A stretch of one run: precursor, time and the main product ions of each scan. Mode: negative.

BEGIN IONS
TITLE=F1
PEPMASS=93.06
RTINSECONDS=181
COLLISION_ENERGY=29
61.91 2
92.69 999
END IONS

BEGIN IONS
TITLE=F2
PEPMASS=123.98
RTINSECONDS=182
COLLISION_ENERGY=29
59.82 49
61.20 50
61.82 999
79.63 721
90.65 12
92.04 48
92.70 48
104.02 78
104.91 126
105.92 35
123.79 340
END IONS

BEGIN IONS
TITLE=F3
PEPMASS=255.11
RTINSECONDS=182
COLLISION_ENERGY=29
167.97 10
198.06 11
209.50 11
210.52 24
211.41 62
212.10 194
213.05 25
225.01 11
235.84 16
236.93 40
238.43 13
240.12 999
241.02 136
255.05 563
END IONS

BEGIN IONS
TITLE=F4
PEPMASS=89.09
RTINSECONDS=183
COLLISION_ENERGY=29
87.82 172
88.77 999
END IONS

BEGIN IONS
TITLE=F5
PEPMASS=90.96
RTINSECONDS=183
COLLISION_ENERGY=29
89.88 169
90.65 999
END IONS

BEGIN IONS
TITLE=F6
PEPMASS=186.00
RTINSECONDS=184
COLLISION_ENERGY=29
88.88 66
90.10 80
90.85 137
91.68 183
92.80 198
103.93 63
115.93 102
116.87 84
120.90 41
121.85 106
122.95 143
123.92 409
125.00 265
134.97 106
135.85 59
139.90 44
140.88 160
145.98 130
146.94 343
147.98 333
148.93 154
153.92 85
154.88 73
164.52 46
165.76 342
166.98 999
167.97 356
170.73 48
END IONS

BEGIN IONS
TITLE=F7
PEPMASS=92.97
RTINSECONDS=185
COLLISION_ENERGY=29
71.91 2
72.89 6
92.78 999
END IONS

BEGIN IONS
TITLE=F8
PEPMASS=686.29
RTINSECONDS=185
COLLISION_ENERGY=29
609.49 16
610.42 44
611.46 20
654.24 999
655.29 292
END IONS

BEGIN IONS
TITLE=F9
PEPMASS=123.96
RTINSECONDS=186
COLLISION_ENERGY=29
59.86 50
61.68 999
78.99 161
79.70 777
91.73 47
92.97 26
103.89 82
104.85 175
106.05 12
123.83 447
END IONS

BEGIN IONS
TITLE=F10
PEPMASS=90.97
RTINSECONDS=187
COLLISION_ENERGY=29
76.90 1
90.76 999
END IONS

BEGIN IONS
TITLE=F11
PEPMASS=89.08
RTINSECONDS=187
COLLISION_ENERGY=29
75.95 1
88.73 999
END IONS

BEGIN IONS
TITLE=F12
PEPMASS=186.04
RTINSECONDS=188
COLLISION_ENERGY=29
88.06 53
89.79 79
90.88 180
91.81 194
92.85 205
103.89 50
114.98 43
115.95 140
117.04 122
121.74 111
122.84 187
123.82 390
124.94 216
125.92 42
128.96 53
134.85 90
140.84 205
145.87 146
147.04 392
147.87 403
149.04 105
154.93 59
155.71 42
165.05 59
166.00 387
166.92 999
168.06 448
186.10 66
END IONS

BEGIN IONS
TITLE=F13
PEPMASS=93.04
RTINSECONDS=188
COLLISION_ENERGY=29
91.91 68
92.76 999
END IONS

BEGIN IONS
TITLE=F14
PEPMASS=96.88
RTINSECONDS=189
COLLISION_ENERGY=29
52.68 23
96.70 999
END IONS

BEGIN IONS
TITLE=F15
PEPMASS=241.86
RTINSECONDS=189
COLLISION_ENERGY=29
224.93 999
225.93 35
END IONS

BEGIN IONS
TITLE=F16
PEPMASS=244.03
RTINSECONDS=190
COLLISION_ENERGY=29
225.27 11
225.95 73
226.92 999
227.90 52
END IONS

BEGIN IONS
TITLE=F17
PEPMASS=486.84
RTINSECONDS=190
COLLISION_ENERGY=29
224.94 46
226.99 41
241.97 999
243.08 135
243.99 830
368.10 22
377.02 15
378.07 36
468.07 14
END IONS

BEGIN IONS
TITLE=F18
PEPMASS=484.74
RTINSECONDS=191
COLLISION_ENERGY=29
225.05 49
241.89 999
366.09 47
375.97 64
377.08 14
466.02 23
END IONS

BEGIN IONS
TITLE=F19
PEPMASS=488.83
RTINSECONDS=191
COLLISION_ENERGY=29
227.00 37
241.86 133
242.98 136
243.96 999
244.93 119
END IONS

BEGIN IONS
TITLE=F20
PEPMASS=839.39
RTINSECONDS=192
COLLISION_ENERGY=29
682.34 56
683.45 15
747.31 155
748.33 63
779.32 799
780.38 259
789.38 86
790.48 51
805.38 20
807.38 999
808.48 356
821.27 288
822.35 83
END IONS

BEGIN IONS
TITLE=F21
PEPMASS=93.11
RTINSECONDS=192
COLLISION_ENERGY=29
60.80 13
62.04 1
64.99 1
72.88 2
92.73 999
END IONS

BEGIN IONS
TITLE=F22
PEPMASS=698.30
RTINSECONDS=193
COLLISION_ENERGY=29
666.35 999
667.46 365
END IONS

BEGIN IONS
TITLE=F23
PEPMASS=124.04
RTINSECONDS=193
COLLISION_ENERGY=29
59.83 32
61.68 999
79.08 256
79.82 624
81.09 13
90.78 69
91.70 58
92.88 55
96.71 30
103.87 74
104.77 318
105.83 70
123.76 468
END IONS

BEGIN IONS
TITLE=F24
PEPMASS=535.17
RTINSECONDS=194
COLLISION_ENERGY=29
435.26 23
503.26 999
504.31 144
517.24 89
END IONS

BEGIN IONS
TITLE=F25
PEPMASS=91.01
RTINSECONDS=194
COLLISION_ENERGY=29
71.04 5
90.73 999
END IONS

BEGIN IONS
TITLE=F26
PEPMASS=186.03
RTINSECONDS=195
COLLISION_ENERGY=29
72.77 68
89.74 138
90.91 216
91.86 254
92.87 278
94.00 74
102.81 58
103.86 82
111.56 55
115.95 164
116.80 90
121.60 178
122.90 176
123.95 479
124.89 260
134.75 161
135.69 52
139.85 64
140.90 197
145.92 228
146.92 532
147.97 462
149.01 207
153.98 78
154.89 118
165.96 575
166.91 999
168.09 584
END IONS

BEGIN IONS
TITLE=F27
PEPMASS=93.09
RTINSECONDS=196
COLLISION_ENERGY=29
92.77 999
END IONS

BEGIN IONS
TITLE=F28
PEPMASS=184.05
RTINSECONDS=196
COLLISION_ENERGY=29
88.79 448
89.76 161
90.90 214
91.85 149
92.77 68
110.50 80
114.90 114
115.87 72
120.77 295
122.98 116
123.96 127
131.95 139
132.84 145
133.75 133
138.85 312
139.92 191
140.85 257
145.03 85
145.98 380
147.01 273
151.00 93
152.89 112
153.99 68
156.01 90
163.95 77
164.99 727
165.98 999
170.80 66
END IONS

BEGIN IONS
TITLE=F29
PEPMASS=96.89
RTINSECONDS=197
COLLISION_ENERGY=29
52.62 26
96.78 999
END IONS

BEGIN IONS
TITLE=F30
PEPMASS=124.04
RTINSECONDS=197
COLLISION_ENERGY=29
59.76 42
60.74 29
61.79 999
79.47 875
91.80 84
92.82 54
96.76 27
103.82 110
104.93 319
106.01 39
124.03 404
END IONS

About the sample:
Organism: Nicotiana tabacum
Strain: White Burley
Material: leaf
Method: LC-MS negative ion mode, Thermo LTQ
Title: M-CMV infected Nicotiana tabacum
Repository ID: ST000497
